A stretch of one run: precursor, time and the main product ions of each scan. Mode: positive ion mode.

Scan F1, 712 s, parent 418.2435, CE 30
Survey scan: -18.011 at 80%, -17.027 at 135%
88.112 999
93.070 744
146.946 909
148.832 764
261.812 844

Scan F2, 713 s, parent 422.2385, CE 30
107.627 865
180.320 819
227.325 890
358.944 999

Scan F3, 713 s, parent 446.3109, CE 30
86.728 905
87.760 999
103.436 994

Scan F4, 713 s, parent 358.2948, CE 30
79.902 938
80.088 999
88.112 929

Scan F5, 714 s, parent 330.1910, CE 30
59.967 784
84.172 743
106.104 999
112.199 793
116.791 815

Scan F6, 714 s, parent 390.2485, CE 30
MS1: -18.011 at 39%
50.680 121
94.609 112
101.312 119
110.403 119
149.023 999
155.394 115

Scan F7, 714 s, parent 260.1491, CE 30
95.323 938
157.894 999

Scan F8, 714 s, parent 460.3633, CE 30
613.696 966
2119.565 999

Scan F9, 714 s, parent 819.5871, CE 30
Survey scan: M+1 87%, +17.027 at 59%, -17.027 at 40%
112.100 400
123.084 370
150.916 443
184.074 864
287.259 392
462.369 403
512.661 396
512.770 399
519.501 433
603.537 999

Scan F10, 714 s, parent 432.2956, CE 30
53.940 495
88.112 999
126.947 516
153.874 520
217.253 539

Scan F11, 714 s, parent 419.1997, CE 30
112.045 977
163.059 922
389.419 999

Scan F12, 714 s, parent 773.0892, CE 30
184.073 999
185.077 41

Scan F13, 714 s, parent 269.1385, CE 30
101.576 999
250.261 795

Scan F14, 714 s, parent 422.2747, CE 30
51.956 842
88.414 904
98.843 999
194.774 913
209.393 840

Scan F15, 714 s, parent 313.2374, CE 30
61.062 815
69.705 757
75.796 834
77.114 804
80.987 770
100.264 999
137.657 839
146.860 806

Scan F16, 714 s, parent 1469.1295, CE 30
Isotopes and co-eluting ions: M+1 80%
156.099 59
158.197 58
184.073 999
452.097 67
555.025 64
753.612 96
787.179 62

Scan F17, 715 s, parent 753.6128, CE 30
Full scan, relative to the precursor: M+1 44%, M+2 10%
184.073 999

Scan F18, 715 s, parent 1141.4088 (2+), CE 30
184.073 999
224.124 42
511.389 85
512.390 50
570.549 67
592.533 136
593.535 61
716.523 153
753.623 125
754.620 51
775.586 338
776.600 129
1216.119 44
1405.884 41
1854.936 50

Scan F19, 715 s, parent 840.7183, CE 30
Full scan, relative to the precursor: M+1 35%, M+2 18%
130.880 228
184.073 999
195.140 253
226.843 232
247.169 233
305.257 216

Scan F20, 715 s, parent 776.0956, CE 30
86.096 206
146.982 999
570.547 256
571.550 95
592.529 525
593.532 194
716.521 272
717.524 125

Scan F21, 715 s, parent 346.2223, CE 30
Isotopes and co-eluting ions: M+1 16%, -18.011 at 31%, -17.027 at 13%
88.112 999
98.656 743
155.839 678
159.265 682
198.798 673
226.318 690
228.307 781

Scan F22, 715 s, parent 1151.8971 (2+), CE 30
306.601 60
461.328 57
570.550 231
592.530 637
593.534 271
716.523 722
717.522 261
775.596 999
776.600 468
777.598 123
1539.701 67
1581.776 72

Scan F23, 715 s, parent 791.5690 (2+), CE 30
162.955 999
164.818 135
171.261 145
184.073 202
274.800 164
278.061 158
342.874 156
732.489 939
778.123 189
791.574 505
1001.883 153
1168.910 257
1493.129 189

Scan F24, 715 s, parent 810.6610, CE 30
184.073 999

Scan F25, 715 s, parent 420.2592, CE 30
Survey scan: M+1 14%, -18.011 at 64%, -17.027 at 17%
52.669 794
79.578 796
102.925 869
239.350 833
257.833 926
276.906 999

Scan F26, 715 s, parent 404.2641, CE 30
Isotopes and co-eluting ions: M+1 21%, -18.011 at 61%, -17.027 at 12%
88.112 999
158.939 618
234.014 647
244.909 682
253.303 662

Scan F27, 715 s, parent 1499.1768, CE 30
184.073 999
746.567 72
753.618 58

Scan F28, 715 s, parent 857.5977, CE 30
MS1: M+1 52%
146.981 999
184.074 210
202.107 231
323.671 147
570.550 327
592.527 685
716.524 564
775.594 744

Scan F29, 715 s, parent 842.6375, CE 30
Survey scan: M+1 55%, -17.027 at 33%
184.073 999
245.895 77
347.307 79
469.185 81
551.639 81

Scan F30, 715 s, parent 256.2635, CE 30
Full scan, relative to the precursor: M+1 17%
62.164 179
95.968 233
112.400 207
125.652 196
164.841 201
168.734 174
256.263 999

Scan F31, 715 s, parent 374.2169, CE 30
65.094 702
88.112 999
191.866 655
204.056 639

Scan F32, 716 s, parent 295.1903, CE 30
81.378 999
100.344 977
173.696 940

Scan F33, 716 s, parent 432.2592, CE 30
68.474 275
79.665 268
86.511 290
88.112 999
90.844 268
275.572 255
302.857 267
307.762 272
383.508 301
399.574 272

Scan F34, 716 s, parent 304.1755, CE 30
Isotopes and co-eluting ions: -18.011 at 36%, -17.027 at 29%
103.489 999
152.759 999

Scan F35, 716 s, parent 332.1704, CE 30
88.111 849
152.984 837
159.144 855
162.925 910
205.184 999

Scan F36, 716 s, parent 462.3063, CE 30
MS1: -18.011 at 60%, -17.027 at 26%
52.079 474
88.112 999
93.970 413
281.102 439
326.718 523

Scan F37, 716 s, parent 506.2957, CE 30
58.599 660
72.467 614
88.112 999
102.168 615
107.802 607
113.505 666
119.120 703
176.518 614
343.745 655

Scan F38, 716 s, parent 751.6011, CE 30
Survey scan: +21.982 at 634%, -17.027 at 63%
184.073 999

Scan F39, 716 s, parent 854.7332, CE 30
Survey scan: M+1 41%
184.074 999
193.138 272
261.003 323
265.122 263
307.719 313

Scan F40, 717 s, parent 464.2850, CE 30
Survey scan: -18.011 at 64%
80.023 910
83.018 999
122.165 783
377.937 853
398.856 877
436.226 965
441.195 884
447.860 861

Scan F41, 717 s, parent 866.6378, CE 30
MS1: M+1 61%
184.073 999
203.184 185
283.760 222
376.386 203
460.347 227
494.346 193

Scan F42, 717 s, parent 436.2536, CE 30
55.261 195
149.023 999
167.033 236
203.059 171
263.680 208
279.686 177

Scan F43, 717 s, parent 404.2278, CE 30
54.754 597
83.336 545
88.112 999
102.213 558
156.169 559

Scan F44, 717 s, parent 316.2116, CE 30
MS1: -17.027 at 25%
70.978 769
88.112 711
116.027 585
136.114 649
309.242 650
316.214 999

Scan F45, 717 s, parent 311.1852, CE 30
52.101 870
76.673 999
96.930 824
132.987 864
202.009 952

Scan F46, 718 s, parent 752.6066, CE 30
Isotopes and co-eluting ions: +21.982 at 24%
184.073 999

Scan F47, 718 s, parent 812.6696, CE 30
184.073 999
185.077 214
186.078 72

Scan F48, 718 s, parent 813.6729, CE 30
184.073 999
185.076 319
186.077 192

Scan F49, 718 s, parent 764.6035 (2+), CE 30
184.074 999
307.181 139
515.125 143
592.525 229
601.515 202
623.502 197

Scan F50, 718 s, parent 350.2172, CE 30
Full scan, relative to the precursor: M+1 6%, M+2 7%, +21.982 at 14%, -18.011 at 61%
94.538 921
97.065 999
109.080 971
134.244 930
151.554 913
234.430 848
295.480 863

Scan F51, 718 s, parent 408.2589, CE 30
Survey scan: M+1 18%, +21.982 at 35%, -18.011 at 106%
64.389 822
83.319 862
124.512 964
168.808 841
352.476 839
372.291 999

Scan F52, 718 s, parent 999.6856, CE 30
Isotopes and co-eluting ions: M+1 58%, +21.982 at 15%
104.552 46
116.070 999
800.465 48

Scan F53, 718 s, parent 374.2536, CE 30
50.918 422
50.993 519
60.008 482
60.012 421
74.097 554
88.112 999
112.939 425
134.899 389

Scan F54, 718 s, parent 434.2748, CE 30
74.097 346
88.112 999
379.823 420
412.378 305

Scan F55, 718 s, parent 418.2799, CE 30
59.060 951
88.112 999
123.080 693
169.955 879
311.280 658

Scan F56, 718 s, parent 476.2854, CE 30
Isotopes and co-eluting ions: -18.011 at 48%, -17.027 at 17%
59.061 714
88.112 999
113.059 478
395.965 448
398.339 476

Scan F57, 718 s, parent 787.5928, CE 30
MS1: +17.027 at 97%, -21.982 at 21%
136.873 57
184.073 999
185.077 365
186.078 205
291.006 59
645.421 63

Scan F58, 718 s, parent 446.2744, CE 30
53.852 246
57.241 275
58.786 294
88.112 999
133.753 365
162.540 255
184.771 282

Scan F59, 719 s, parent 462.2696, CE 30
52.869 884
55.565 931
60.715 863
74.162 713
86.463 774
102.127 999
150.332 860
158.169 972

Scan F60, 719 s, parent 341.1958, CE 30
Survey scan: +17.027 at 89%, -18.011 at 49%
74.922 816
102.055 827
108.094 796
117.012 999
127.070 779
128.091 768
128.889 800
132.007 773
176.177 877
204.989 820
210.159 862
213.141 787
224.960 737
225.885 819
245.913 738
259.174 765
274.340 760
294.080 776

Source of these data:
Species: Caenorhabditis elegans
MS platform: Thermo Orbitrap ID-X Tribrid
Study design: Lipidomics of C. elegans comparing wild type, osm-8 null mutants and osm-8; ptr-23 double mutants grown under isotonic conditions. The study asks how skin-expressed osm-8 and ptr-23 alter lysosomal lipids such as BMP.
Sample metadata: material: whole worms (day 1 adults); genotype: osm-8(dr170) mutant; medium: NGM plates with OP50, 51 mM NaCl; time: day 1 adult; method: positive mode lipidomics, C18
Title: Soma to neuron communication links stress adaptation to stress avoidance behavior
